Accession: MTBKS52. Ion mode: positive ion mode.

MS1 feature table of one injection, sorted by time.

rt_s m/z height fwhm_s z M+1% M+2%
1018 661.498 1.6e1 3 - - -
1019 952.604 5.6e1 4 - - -
1019 529.442 3.0e1 6 - - -
1019 149.025 1.6e1 4 - - -
1019 341.294 2.0e1 4 - - -
1019 721.556 1.6e1 5 - - -
1020 251.187 4.5e1 3 - - -
1020 543.468 1.9e1 4 - - -
1020 1275.955 5.5e1 3 - - -
1020 212.205 2.9e1 2 - - -
1020 209.161 2.4e1 4 - - -
1020 352.325 2.0e1 4 - - -
1021 374.317 6.8e1 3 - - -
1021 193.163 5.9e1 5 - - -
1021 649.668 5.7e1 5 - - -
1021 339.656 4.4e1 4 - - -
1021 392.318 4.2e1 4 - - -
1021 240.236 4.0e1 3 - - -
1021 211.175 3.6e1 4 - - -
1021 268.273 3.6e1 3 - - -
1021 175.152 3.3e1 3 - - -
1021 282.286 3.1e1 5 - - -
1021 614.504 6.8e1 3 - - -
1021 1274.927 5.7e1 2 - - -
1021 685.451 5.4e1 5 - - -
1021 616.584 3.7e1 6 - - -
1021 630.605 3.4e1 3 - - -
1021 341.376 3.2e1 3 - - -
1021 969.627 2.9e1 6 - - -
1021 1897.178 2.6e1 4 - - -
1021 384.358 2.5e1 4 - - -
1021 951.566 2.2e1 5 - - -
1021 541.438 2.0e1 4 - - -
1022 650.669 5.7e1 10 1 39 -
1022 622.642 4.9e1 6 - - -
1022 602.572 3.7e1 4 - - -
1022 574.535 2.7e1 7 - - -
1022 341.044 2.2e1 3 - - -
1022 680.719 2.2e1 8 - - -
1022 555.464 2.1e1 4 - - -
1022 569.580 2.0e1 5 - - -
1022 617.600 1.8e1 3 - - -
1022 982.626 1.7e1 6 - - -
1022 692.710 1.7e1 3 - - -
1022 968.640 6.1e1 8 1 77 -
1022 146.986 3.6e1 21 - - -
1022 526.535 2.9e1 2 - - -
1022 674.665 2.7e1 6 - - -
1022 112.088 2.5e1 3 - - -
1022 1044.562 2.1e1 8 - - -
1022 569.459 2.1e1 3 - - -
1023 550.542 5.5e1 5 - - -
1023 593.592 4.9e1 5 - - -
1023 582.603 4.7e1 5 - - -
1023 605.577 3.6e1 5 - - -
1023 637.665 3.0e1 9 - - -
1023 909.489 2.1e1 9 - - -
1023 647.651 1.9e1 5 - - -
1023 928.574 5.3e1 9 1 54 -
1023 1027.579 5.0e1 6 - - -
1023 915.469 4.6e1 7 - - -
1023 385.300 4.2e1 6 - - -
1023 673.655 2.7e1 6 - - -
1023 686.660 2.5e1 5 - - -
1023 1024.674 2.5e1 2 - - -
1023 547.499 2.0e1 4 - - -
1023 995.554 2.0e1 4 - - -
1023 950.519 1.7e1 6 - - -
1024 853.467 7.2e1 10 - - -
1024 618.604 5.7e1 10 - - -
1024 658.620 3.6e1 6 - - -
1024 510.504 3.4e1 6 - - -
1024 690.686 2.6e1 4 - - -
1024 702.695 2.6e1 7 - - -
1024 728.710 1.9e1 4 - - -
1024 541.555 1.6e1 9 - - -
1024 590.578 5.1e1 7 - - -
1024 596.614 4.9e1 18 - - -
1024 522.506 4.3e1 17 - - -
1024 524.517 4.2e1 4 - - -
1024 635.632 3.1e1 5 - - -
1024 399.318 3.0e1 5 - - -
1024 533.484 2.5e1 4 - - -
1024 489.342 2.3e1 5 - - -
1024 771.621 1.7e1 5 - - -
1024 493.444 1.7e1 4 - - -
1025 604.591 5.9e1 8 - - -
1025 548.520 4.5e1 11 - - -
1025 588.554 3.5e1 7 - - -
1025 591.567 3.4e1 3 - - -
1025 638.669 3.3e1 3 1 43 -
1025 553.564 2.8e1 3 - - -
1025 549.529 2.6e1 10 - - -
1025 545.476 2.2e1 4 - - -
1025 494.468 2.1e1 3 - - -
1025 415.313 2.0e1 4 - - -
1025 566.571 6.9e1 21 1 44 -
1025 650.658 4.5e1 4 - - -
1025 621.609 3.6e1 5 - - -
1025 577.556 3.2e1 7 - - -
1025 583.609 2.7e1 6 - - -
1025 848.524 2.5e1 7 - - -
1025 584.615 2.3e1 8 - - -
1025 658.500 2.2e1 5 - - -
1025 704.720 2.1e1 6 - - -
1025 654.609 1.7e1 4 - - -
1026 608.614 7.3e1 6 1 38 -
1026 564.562 6.1e1 5 - - -
1026 604.581 5.4e1 7 - - -
1026 576.556 5.3e1 9 - - -
1026 648.644 5.3e1 8 - - -
1026 401.288 4.2e1 9 - - -
1026 357.270 3.6e1 7 - - -
1026 574.541 3.5e1 9 - - -
1026 888.531 3.4e1 7 - - -
1026 560.526 3.1e1 10 - - -
1026 512.522 3.0e1 11 - - -
1026 561.516 2.7e1 8 - - -
1026 571.485 2.5e1 5 - - -
1026 708.758 1.5e1 5 - - -
1026 744.736 1.5e1 5 - - -
1026 634.633 6.1e1 12 - - -
1026 552.556 5.8e1 8 - - -
1026 646.626 4.9e1 6 - - -
1026 581.591 3.8e1 8 - - -
1026 633.622 3.5e1 11 - - -
1026 675.660 3.2e1 5 - - -
1026 445.326 2.8e1 5 - - -
1026 637.655 2.8e1 3 - - -
1026 551.543 2.7e1 8 - - -
1026 659.639 2.5e1 4 - - -
1026 589.553 2.5e1 7 - - -
1026 518.462 2.5e1 5 - - -
1026 261.138 1.9e1 6 - - -
1027 580.592 5.9e1 9 - - -
1027 562.543 4.4e1 3 - - -
1027 548.525 4.4e1 6 - - -
1027 617.594 3.0e1 4 - - -
1027 496.487 2.8e1 10 - - -
1027 573.513 2.6e1 3 - - -
1027 429.325 2.5e1 5 - - -
1027 537.523 2.4e1 6 - - -
1027 645.611 2.3e1 5 - - -
1027 716.715 1.8e1 3 - - -
1027 582.605 5.1e1 6 - - -
1027 554.574 4.3e1 4 - - -
1027 602.566 3.8e1 6 - - -
1027 595.608 3.7e1 8 - - -
1027 658.634 3.5e1 6 - - -
1027 676.686 3.4e1 7 - - -
1027 631.605 2.9e1 10 - - -
1027 406.338 2.8e1 3 - - -
1027 438.387 2.0e1 6 - - -
1027 111.021 1.9e1 9 - - -
1027 102.094 1.9e1 6 - - -
1027 511.495 1.8e1 2 - - -
1027 895.495 1.5e1 5 - - -
1028 550.535 5.1e1 6 - - -
1028 593.585 3.9e1 5 - - -
1028 623.640 3.1e1 10 - - -
1028 587.535 2.6e1 12 - - -
1028 519.470 2.5e1 6 - - -
1028 578.573 7.0e1 17 - - -
1028 681.482 3.6e1 3 - - -
1028 521.487 2.6e1 4 - - -
1029 441.309 4.2e1 10 - - -
1029 526.544 4.1e1 10 - - -
1029 844.655 2.9e1 5 - - -
1029 647.643 2.7e1 6 - - -
1029 775.559 1.8e1 4 - - -
1029 543.462 1.7e1 9 - - -
1029 597.512 1.5e1 4 - - -
1029 696.522 5.8e1 4 - - -
1029 742.513 5.6e1 6 - - -
1029 538.536 4.4e1 3 - - -
1029 487.371 4.1e1 4 - - -
1029 616.579 4.0e1 4 - - -
1029 664.680 3.8e1 7 - - -
1029 605.594 3.6e1 3 - - -
1029 546.506 3.1e1 4 - - -
1029 642.605 3.1e1 4 - - -
1029 510.513 3.0e1 4 - - -
1029 575.546 2.4e1 8 - - -
1029 706.528 2.4e1 3 - - -
1029 680.720 2.4e1 4 - - -
1029 597.626 2.4e1 4 - - -
1029 498.403 1.8e1 5 - - -
1029 645.629 1.8e1 5 - - -
1030 580.584 6.8e1 10 1 39 -
1030 748.551 5.7e1 5 1 45 -
1030 182.196 5.0e1 21 - - -
1030 536.522 4.7e1 6 - - -
1030 1347.886 4.4e1 4 1 85 -
1030 722.530 3.6e1 8 - - -
1030 638.660 3.4e1 5 - - -
1030 576.549 5.1e1 5 - - -
1030 568.579 4.9e1 5 - - -
1030 736.540 4.8e1 6 - - -
1030 672.642 3.5e1 7 - - -
1030 603.552 2.7e1 7 - - -
